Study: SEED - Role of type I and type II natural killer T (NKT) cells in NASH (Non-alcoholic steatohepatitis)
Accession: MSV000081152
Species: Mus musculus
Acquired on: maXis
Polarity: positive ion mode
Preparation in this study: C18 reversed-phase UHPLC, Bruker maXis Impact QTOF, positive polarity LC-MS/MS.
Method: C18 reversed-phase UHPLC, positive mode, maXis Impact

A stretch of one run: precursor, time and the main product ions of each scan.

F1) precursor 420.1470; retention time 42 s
175.119 4
258.095 39
259.095 5
420.148 100

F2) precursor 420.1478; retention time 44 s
185.041 4
258.094 24
259.098 5
384.937 5
420.148 100

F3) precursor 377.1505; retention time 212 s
172.089 14
198.068 5
200.085 6
216.079 9
243.091 100
244.093 10
377.149 30

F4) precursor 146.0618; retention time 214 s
91.056 14
105.046 8
117.059 8
118.067 8
128.051 100
129.050 30
130.044 5
132.046 9
146.061 29

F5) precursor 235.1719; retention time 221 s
105.071 8
107.087 5
121.104 6
128.053 4
130.067 100
131.068 12
198.930 7
216.942 9
217.063 5

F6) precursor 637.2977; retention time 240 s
86.099 6
136.077 6
140.075 7
164.074 10
166.089 20
261.128 8
287.144 8
307.169 12
311.145 49
312.150 17
313.131 8
313.157 20
314.165 6
337.122 19
338.130 12
339.139 17
340.145 7
357.152 7
385.146 6
452.226 100
453.229 26
454.236 7
478.208 21
479.207 12
480.219 8
619.285 22
620.293 11
621.305 9

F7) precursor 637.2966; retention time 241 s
140.073 5
148.078 5
164.074 11
166.089 21
287.144 6
307.168 7
311.144 50
312.149 17
313.126 8
313.158 13
337.124 23
338.130 12
339.139 21
340.144 7
357.151 7
385.145 5
452.226 100
453.229 32
454.233 6
478.207 27
479.209 13
480.222 4
593.306 8
619.287 24
620.288 8

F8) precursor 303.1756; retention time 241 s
79.056 5
96.083 11
107.049 7
109.105 6
119.088 8
120.081 9
121.093 12
124.079 27
138.093 10
157.083 6
157.102 5
159.119 13
162.094 5
180.105 100
181.109 12
184.076 5
199.077 7
203.150 5
239.104 6
240.104 5
287.147 5

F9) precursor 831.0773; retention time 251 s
70.068 5
86.099 6
110.073 5
120.084 4
126.057 20
138.058 9
157.139 5
166.064 4
168.070 5
185.129 4
204.091 18
207.129 7
213.092 4
226.123 10
235.124 20
245.118 100
246.121 10
419.250 7
453.204 4
470.234 6
482.209 7
595.287 5
829.457 6

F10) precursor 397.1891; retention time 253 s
148.078 8
176.111 8
192.142 15
216.142 15
234.154 100
235.155 14

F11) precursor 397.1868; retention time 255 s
86.098 4
148.079 10
176.111 20
190.129 4
192.143 16
216.142 15
234.154 100
235.157 12
236.156 4
373.093 4
377.294 6

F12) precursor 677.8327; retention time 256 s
86.098 10
120.083 5
136.078 100
137.078 11
175.122 14
185.059 11
203.071 12
223.115 6
229.119 5
231.065 22
251.108 9
271.185 5
288.209 9
317.111 8
348.126 5
394.134 5
401.297 12
532.338 13
533.343 6
645.427 12
646.424 6
674.318 4
675.308 5
676.320 5

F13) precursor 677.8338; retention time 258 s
84.083 8
86.098 11
110.074 7
120.082 10
136.078 100
137.080 15
157.066 8
175.120 18
185.061 13
201.127 15
202.089 7
203.068 19
229.125 11
231.065 18
233.097 10
251.112 16
288.210 10
317.110 13
348.131 9
376.134 7
387.081 8
394.128 7
396.147 7
401.295 15
532.334 15
645.430 11
646.425 9
675.291 8

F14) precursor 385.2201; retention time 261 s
72.083 5
107.052 5
121.067 27
149.063 35
150.067 4
220.138 100
221.140 13
237.165 52
238.168 7
385.220 5

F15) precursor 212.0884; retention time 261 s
77.042 6
79.057 6
84.961 7
95.053 7
103.055 11
105.047 18
107.052 71
121.068 38
131.051 8
133.068 6
142.990 6
146.059 9
147.067 6
148.079 26
149.064 15
160.079 11
177.025 6
186.026 28
187.010 79
200.038 6
202.128 9
203.007 10
203.080 6
204.037 45
205.021 100
206.025 10
207.035 5
212.089 31

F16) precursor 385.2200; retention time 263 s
72.084 5
107.052 5
121.067 26
149.063 42
220.138 100
221.142 12
237.165 53
238.168 7
385.222 4

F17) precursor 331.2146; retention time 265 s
84.081 5
95.090 5
105.073 6
107.053 5
133.068 8
133.104 6
137.063 7
241.100 5
257.135 7
294.249 6
311.112 5
312.256 5
329.200 18
331.215 100

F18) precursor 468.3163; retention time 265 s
84.083 7
86.099 7
110.074 60
120.084 10
156.080 100
157.085 9
188.075 5
285.164 17
343.171 12
344.181 67
345.185 49
354.207 6
420.290 10
421.292 5
422.312 6
423.170 16
423.309 5
424.169 6
433.283 5
448.353 17
449.352 9
465.207 15
465.287 6
465.378 7
466.205 7
466.256 5
466.301 45
468.315 48

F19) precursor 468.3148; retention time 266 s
86.098 6
95.063 6
110.074 49
111.077 5
156.080 100
157.084 12
166.090 8
180.105 7
187.144 7
285.166 5
343.169 7
344.179 41
345.187 43
346.191 8
420.294 10
422.297 6
423.165 13
448.349 17
449.354 8
450.302 5
465.210 9
466.209 8
466.303 27
468.316 55

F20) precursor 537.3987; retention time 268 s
70.068 6
84.084 34
86.100 5
110.076 6
116.073 6
119.087 5
129.105 25
130.090 27
147.116 52
148.006 20
148.114 6
156.080 5
180.103 5
337.264 5
423.176 6
447.331 11
471.204 5
483.376 10
484.365 6
501.381 39
502.379 18
517.365 8
519.393 51
520.392 16
534.287 6
535.309 7
535.385 20
537.400 100

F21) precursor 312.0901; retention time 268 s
92.052 19
108.047 38
154.064 10
155.072 9
156.015 45
156.080 100
157.083 8
173.062 8
218.027 8
230.085 5
245.108 13

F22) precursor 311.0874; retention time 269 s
92.052 22
108.047 39
154.064 11
155.072 7
156.015 38
156.080 100
157.083 6
173.062 7
218.027 7
230.084 5
245.109 12
311.087 17

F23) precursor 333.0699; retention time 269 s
131.089 7
162.087 5
207.158 5
257.133 18
285.127 11
294.922 6
331.220 20
333.070 100

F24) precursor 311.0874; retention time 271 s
92.052 23
108.047 37
127.053 4
154.065 12
155.072 8
156.015 38
156.080 100
157.083 6
173.062 8
218.027 8
245.108 11
311.088 17

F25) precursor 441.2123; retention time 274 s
117.036 6
145.031 41
146.034 4
149.063 5
177.058 100
178.062 11
265.162 11

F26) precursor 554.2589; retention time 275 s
86.099 3
116.073 2
120.084 3
129.105 4
130.089 4
136.079 3
137.065 4
147.121 4
166.088 3
180.103 5
187.145 3
213.116 2
215.147 3
234.155 3
369.159 2
472.349 4
518.232 6
519.232 4
536.246 19
537.246 10
538.243 5
551.310 4
551.383 4
552.238 12
552.326 4
554.256 100

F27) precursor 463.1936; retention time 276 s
107.089 5
110.073 7
116.073 6
120.082 8
123.084 4
130.066 4
152.061 8
156.080 5
159.094 14
180.108 12
183.119 4
225.111 5
301.159 5
344.179 5
357.119 9
446.288 5
446.337 48
447.335 14
461.271 11
461.309 12
463.192 100

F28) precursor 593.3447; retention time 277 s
343.172 87
344.179 100
345.183 21
468.259 24
469.265 19
470.270 6
591.329 9
593.346 41

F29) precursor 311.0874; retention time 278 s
92.052 5
108.047 8
156.015 9
156.080 25
205.080 6
206.087 19
207.093 8
235.091 8
263.086 100
264.090 17
281.096 12
309.094 5
311.087 6

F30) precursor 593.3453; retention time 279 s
343.172 100
344.179 78
345.183 18
466.243 5
467.250 6
468.258 17
469.264 13
470.272 7
591.329 16
593.345 27
